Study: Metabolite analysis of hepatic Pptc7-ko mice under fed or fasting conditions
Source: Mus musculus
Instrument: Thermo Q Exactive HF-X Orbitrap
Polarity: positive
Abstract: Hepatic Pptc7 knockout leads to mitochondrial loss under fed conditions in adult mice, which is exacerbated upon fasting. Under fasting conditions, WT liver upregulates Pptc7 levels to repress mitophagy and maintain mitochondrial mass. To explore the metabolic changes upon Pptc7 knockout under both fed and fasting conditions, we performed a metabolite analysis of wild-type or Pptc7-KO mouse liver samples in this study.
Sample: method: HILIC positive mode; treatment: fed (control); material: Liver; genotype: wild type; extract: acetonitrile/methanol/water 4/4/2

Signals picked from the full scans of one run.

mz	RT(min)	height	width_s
478.2614	1.71	3.5e5	56
172.0787	1.73	1.8e6	17
81.0452	1.73	1.2e6	4
98.0716	1.73	9.0e5	2
384.7712	1.74	2.2e6	5
262.2371	1.74	1.2e6	28
210.0613	1.74	1.1e6	11
256.8499	1.74	9.9e5	5
652.4105	1.74	4.6e5	15
291.1408	1.74	3.6e5	12
193.1003	1.75	3.8e5	8
277.1252	1.77	1.3e6	11
233.1134	1.77	8.4e5	22
120.0655	1.79	2.8e6	7
205.0501	1.79	1.5e6	13
183.0683	1.82	2.1e6	19
156.1016	1.82	7.3e5	21
202.9415	1.82	3.4e5	5
576.2359	1.84	4.2e5	20
218.1747	1.84	4.0e5	10
347.1237	1.85	8.1e5	17
561.2639	1.85	4.0e5	20
539.2834	1.86	1.1e6	24
780.4575	1.86	5.1e5	11
90.0553	1.88	1.8e6	9
125.0903	1.89	4.1e5	46
299.0875	1.89	4.0e5	18
206.0656	1.90	4.1e5	32
462.2662	1.91	2.2e6	52
796.5260	1.91	8.9e5	10
548.2837	1.91	6.3e5	5
313.2843	1.91	4.1e5	8
760.4405	1.91	3.8e5	5
515.2860	1.91	3.5e5	12
831.5700	1.91	3.4e5	22
74.0605	1.92	6.8e5	15
538.2801	1.94	4.2e6	24
533.3247	1.94	2.9e6	25
498.2875	1.94	2.6e6	18
560.2619	1.94	1.7e6	21
516.2983	1.94	1.1e6	25
444.3827	1.94	5.9e5	7
148.0246	1.95	4.8e5	17
112.1122	1.96	1.2e6	17
102.0552	1.97	1.0e6	9
463.2696	1.97	7.4e5	30
173.0666	1.97	5.9e5	17
130.0498	1.98	5.7e5	7
87.0557	1.98	4.1e5	7
212.0583	1.99	4.3e6	11
370.2944	1.99	3.9e6	10
270.0822	1.99	2.7e6	19
190.1257	1.99	1.3e6	18
514.2824	1.99	1.1e6	16
234.0402	1.99	8.2e5	11
152.0374	1.99	5.8e5	11
809.5218	1.99	5.0e5	6
420.2371	1.99	5.0e5	11
142.1225	2.01	7.7e5	45
292.0640	2.01	6.0e5	18
246.2264	2.01	5.2e5	5
74.0969	2.02	1.5e6	5
137.0586	2.02	1.4e6	19
129.0658	2.02	7.9e5	9
227.1750	2.04	3.5e5	30
235.1185	2.05	1.1e6	11
430.3670	2.05	1.1e6	9
680.4788	2.06	2.6e6	60
550.2651	2.06	1.6e6	19
130.1589	2.06	1.5e6	3
346.2732	2.06	6.6e5	14
127.0865	2.06	4.6e5	20
776.5109	2.06	3.4e5	37
520.3267	2.06	3.4e5	7
356.3514	2.07	2.4e6	7
104.1072	2.07	1.3e6	82
177.0879	2.07	1.2e6	19
211.1172	2.07	1.2e6	17
234.2059	2.07	8.3e5	28
166.0972	2.07	5.9e5	67
210.0868	2.07	5.0e5	27
668.4668	2.07	4.8e5	3
71.0609	2.08	1.3e6	36
521.3337	2.10	3.5e5	4
485.3576	2.11	3.3e6	4
88.0761	2.11	9.8e5	176
358.3672	2.11	8.4e5	9
421.2583	2.11	7.9e5	9
270.1227	2.11	7.4e5	6
168.1128	2.12	8.4e5	21
585.3739	2.12	5.4e5	10
242.1129	2.13	4.4e5	8
132.1018	2.14	6.7e5	18
293.1903	2.15	8.3e5	11
835.6024	2.16	5.3e5	40
121.0396	2.18	1.4e6	16
191.1539	2.18	4.0e5	30
79.9902	2.20	4.1e6	80
90.0917	2.20	9.1e5	101
179.1175	2.20	3.6e5	100
86.0969	2.21	1.3e6	83
72.0813	2.21	8.0e5	12
834.5982	2.22	1.1e6	92
118.0863	2.22	8.1e5	114
833.5865	2.22	6.8e5	45
682.3069	2.23	2.4e6	25
177.1053	2.23	2.3e6	9
139.0499	2.23	2.3e6	10
212.0948	2.23	1.6e6	123
132.0476	2.23	1.4e6	10
316.1748	2.23	1.2e6	39
98.0603	2.23	6.8e5	15
420.2371	2.23	6.8e5	6
289.2560	2.23	6.7e5	74
830.5655	2.23	6.1e5	22
723.4836	2.23	5.8e5	15
230.1394	2.23	5.6e5	130
444.3829	2.23	4.9e5	7
313.2842	2.23	4.0e5	8
99.0556	2.24	1.4e6	15
338.3408	2.24	7.3e5	20
210.1155	2.24	6.2e5	10
462.2840	2.24	3.4e5	7
74.0969	2.25	1.6e6	14
399.3073	2.27	3.7e5	14
438.1958	2.28	8.2e5	23
111.5193	2.28	5.7e5	11
332.3150	2.29	5.2e5	15
74.0969	2.32	1.3e6	3
374.3622	2.32	8.1e5	12
494.5648	2.32	5.2e5	9
103.0698	2.35	4.7e5	15
554.2541	2.37	7.9e5	19
499.2905	2.37	7.7e5	21
443.3334	2.37	3.4e5	17
144.0653	2.38	1.4e6	17
161.0917	2.40	2.8e6	17
130.1589	2.40	1.8e6	22
244.2630	2.40	1.8e6	114
99.0556	2.40	1.5e6	14
304.2841	2.40	1.2e6	14
122.0712	2.40	6.7e5	17
81.0452	2.41	1.1e6	20
160.0965	2.42	8.1e5	14
84.0448	2.42	3.4e5	22
269.1813	2.43	4.4e5	3
267.0326	2.43	4.3e5	3
275.3889	2.43	4.0e5	7
79.9902	2.44	3.7e6	8
139.0421	2.45	2.8e6	22
222.1518	2.45	8.3e5	19
576.2359	2.45	7.5e5	21
443.2716	2.45	5.9e5	14
645.2395	2.45	5.3e5	21
232.0609	2.46	4.2e6	15
248.0348	2.46	1.2e6	15
137.1071	2.46	3.5e5	19
272.2943	2.47	5.8e5	82
178.1071	2.47	4.2e5	15
346.3307	2.48	4.2e6	12
538.2800	2.48	4.1e6	23
560.2618	2.48	2.8e6	21
269.1005	2.48	2.6e6	22
268.3888	2.48	9.1e5	6
365.1774	2.48	7.5e5	16
273.0874	2.48	5.9e5	17
267.8150	2.48	5.8e5	5
783.3930	2.48	3.7e5	11
931.5517	2.49	3.1e6	26
805.3758	2.49	1.3e6	16
936.7181	2.49	9.6e5	13
273.9750	2.49	6.2e5	10
266.0877	2.49	5.8e5	28
309.1300	2.49	4.8e5	17
341.2213	2.49	3.9e5	7
803.3597	2.49	3.6e5	11
245.2663	2.49	3.5e5	49
781.3780	2.49	3.5e5	13
130.1225	2.50	2.5e6	12
274.5684	2.50	9.4e5	5
112.1122	2.50	6.5e5	18
212.0749	2.50	6.0e5	14
131.1177	2.50	5.1e5	19
483.3454	2.50	4.9e5	10
138.1275	2.51	1.9e6	115
104.9925	2.53	3.7e6	51
937.7215	2.53	6.3e5	13
86.0968	2.55	1.5e6	51
257.1679	2.55	5.5e5	10
273.1658	2.55	5.0e5	10
275.3879	2.55	4.6e5	5
107.9670	2.58	1.8e6	21
137.0455	2.58	1.2e6	5
104.1072	2.58	1.1e6	7
130.1225	2.59	2.1e6	10
74.0969	2.60	1.5e6	23
185.1644	2.61	7.3e5	15
460.2685	2.61	5.5e5	26
101.0712	2.61	4.2e5	24
107.9670	2.62	2.1e6	12
138.1275	2.62	2.1e6	34
356.3514	2.63	2.6e6	11
286.3095	2.63	9.4e5	48
260.2577	2.63	6.5e5	17
340.2814	2.63	4.8e5	11
799.5099	2.65	4.9e5	21
293.1900	2.65	4.1e5	14
139.9144	2.67	1.7e6	125
104.1072	2.68	1.2e6	14
268.1802	2.71	1.4e6	9
358.3673	2.71	8.2e5	10
307.0925	2.71	6.9e5	18
465.2847	2.71	3.9e5	24
362.3257	2.72	1.2e6	18
708.5104	2.72	1.2e6	26
123.0553	2.73	2.6e6	25
205.1543	2.74	2.5e6	18
372.3465	2.74	7.1e5	22
694.4945	2.76	5.4e5	27
908.6865	2.77	3.6e5	14
128.1069	2.78	1.5e6	25
248.2489	2.79	1.0e6	16
148.9819	2.79	5.2e5	26
189.0730	2.80	2.0e6	18
116.0707	2.80	1.1e6	27
107.9670	2.81	2.0e6	8
109.0762	2.81	5.8e5	33
127.0726	2.82	8.8e5	10
98.0716	2.82	7.9e5	2
141.1020	2.82	4.2e5	24
163.1227	2.85	1.8e6	35
316.3204	2.86	4.1e6	12
217.1365	2.86	1.3e6	39
139.9144	2.92	1.7e6	18
127.0726	2.92	9.9e5	10
141.9126	2.92	3.4e5	271
552.2380	2.93	6.2e5	31
574.2202	2.93	5.2e5	27
514.2825	2.94	3.9e6	34
537.2677	2.94	1.4e6	29
406.2018	2.94	9.1e5	11
478.2614	2.94	7.5e5	33
532.3123	2.94	7.4e5	33
218.1747	2.94	4.6e5	16
274.5678	2.94	4.4e5	5
232.2266	2.94	3.7e5	19
300.2892	2.95	4.7e5	20
107.9670	2.96	2.0e6	8
104.1072	2.96	1.5e6	6
374.3623	2.97	7.3e5	12
559.2494	2.98	6.2e5	28
650.3204	3.00	5.0e5	19
643.2236	3.00	4.5e5	29
74.0970	3.02	1.4e6	8
496.2718	3.03	3.2e6	32
531.3090	3.03	2.5e6	32
558.2462	3.03	2.1e6	31
829.5534	3.03	6.8e5	42
272.1848	3.03	6.3e5	88
316.1809	3.03	5.3e5	8
214.2526	3.03	4.4e5	24
487.2977	3.03	3.7e5	20
222.0546	3.03	3.4e5	19
123.0552	3.04	2.2e6	8
104.1072	3.04	1.6e6	5
164.9670	3.04	4.7e5	47
682.4853	3.04	4.0e5	20
123.9407	3.05	1.7e6	22
124.0869	3.07	4.1e6	3
232.1185	3.07	7.9e5	25
273.9849	3.07	5.0e5	5
274.5683	3.08	2.2e6	5
273.9753	3.08	1.8e6	5
234.2061	3.08	9.2e5	22
137.1495	3.08	4.3e5	5
130.0610	3.08	3.4e5	19
242.2838	3.09	2.4e6	9
136.9401	3.09	9.0e5	54
104.1072	3.10	1.5e6	11
275.3864	3.10	8.4e5	6
242.2476	3.10	4.6e5	11
875.5655	3.10	4.4e5	11
272.2578	3.11	2.6e6	16
74.0970	3.11	1.5e6	18
192.1591	3.11	1.5e6	20
273.1661	3.11	1.4e6	5
256.2629	3.12	1.7e6	15
936.7182	3.12	1.6e6	14
173.0666	3.12	1.4e6	18
112.0507	3.12	6.6e5	31
95.0607	3.12	5.7e5	60
254.2476	3.12	4.7e5	18
275.3952	3.12	4.4e5	5
213.1153	3.12	4.1e5	12
649.5244	3.12	4.0e5	12
139.0612	3.12	3.9e5	23
296.2566	3.12	3.6e5	13
176.0349	3.13	5.1e5	14
181.0093	3.13	3.4e5	14
131.1622	3.14	1.1e6	12
874.5628	3.14	8.4e5	11
937.7220	3.15	1.0e6	14
273.2616	3.15	5.1e5	14
800.4936	3.15	4.4e5	9
126.0773	3.16	5.6e5	4
239.2480	3.17	7.7e5	9
81.0452	3.18	1.7e6	2
136.0480	3.18	1.7e6	7
98.0716	3.18	1.3e6	3
113.0711	3.18	9.9e5	16
178.0720	3.19	1.8e6	23
175.0014	3.19	1.6e6	23
154.0529	3.19	1.3e6	13
799.4881	3.19	6.0e5	21
214.2162	3.19	4.8e5	14
652.3362	3.19	3.4e5	12
200.0539	3.20	1.9e6	22
138.0427	3.20	1.3e6	22
273.9840	3.20	5.3e5	5
821.4726	3.20	3.9e5	22
107.9670	3.21	2.2e6	12
74.0605	3.21	3.6e5	10
126.0774	3.22	7.8e5	9
106.0865	3.22	3.7e5	44
115.0696	3.24	1.9e6	2
171.1488	3.24	9.0e5	23
250.1039	3.24	5.4e5	10
246.4937	3.24	4.6e5	6
260.2578	3.25	1.5e6	13
213.2321	3.25	1.4e6	9
130.0862	3.25	1.4e6	7
340.2813	3.25	8.7e5	14
154.0972	3.27	6.9e5	17
104.9925	3.28	3.7e6	5
104.1072	3.28	1.5e6	2
139.9144	3.30	1.8e6	19
114.0914	3.30	7.7e5	18
245.9903	3.30	4.9e5	5
245.3005	3.30	3.7e5	7
247.1899	3.30	3.6e5	6
130.0862	3.31	2.1e6	16
252.0330	3.31	1.9e6	19
177.0743	3.31	5.9e5	25
316.2842	3.31	4.5e5	31
449.2330	3.31	3.7e5	7
142.1225	3.32	5.3e5	86
360.3618	3.32	3.7e5	12
131.1623	3.35	1.6e6	12
270.3148	3.35	3.7e5	38
244.2267	3.36	1.2e6	14
228.2319	3.36	7.9e5	17
332.3304	3.37	2.3e6	18
908.6874	3.37	7.0e5	12
399.1269	3.37	4.9e5	25
268.0069	3.37	4.4e5	17
74.0970	3.39	1.4e6	13
170.0479	3.40	7.8e5	20
245.2981	3.40	3.6e5	5
150.0945	3.42	1.2e6	23
202.2161	3.42	1.1e6	35
136.0480	3.43	3.9e6	16
107.9670	3.43	2.2e6	12
246.4932	3.43	6.9e5	5
304.2992	3.44	3.4e6	18
362.3257	3.44	1.3e6	18
114.1455	3.44	5.0e5	5
114.0914	3.45	9.8e5	9
489.3178	3.45	5.0e5	24
123.0553	3.46	2.3e6	38
291.2718	3.48	3.8e6	14
107.9670	3.48	2.3e6	6
372.3465	3.48	1.5e6	22
377.1448	3.48	1.4e6	23
373.3406	3.49	1.1e6	8
136.0480	3.51	4.4e6	10
528.2699	3.51	2.3e6	21
227.1247	3.51	2.0e6	14
232.2268	3.51	1.2e6	13
115.0633	3.51	1.1e6	22
205.0968	3.51	4.2e5	14
550.4456	3.51	3.8e5	9
152.0218	3.53	6.1e5	25
115.0696	3.54	3.8e6	22
139.9145	3.54	1.7e6	26
86.0969	3.54	1.4e6	15
155.0925	3.54	5.7e5	23
129.0658	3.54	4.6e5	65
629.3570	3.55	3.4e5	12
334.2944	3.59	6.6e5	25
166.0721	3.60	2.0e6	24
117.1023	3.60	3.5e5	18
708.5107	3.63	8.7e5	23
694.4946	3.63	3.7e5	23
248.1496	3.64	1.8e6	8
316.1749	3.64	1.6e6	17
721.5057	3.64	8.5e5	25
798.5057	3.64	4.7e5	23
186.9645	3.64	3.6e5	17
112.0871	3.65	1.5e6	53
505.4105	3.65	3.7e5	17
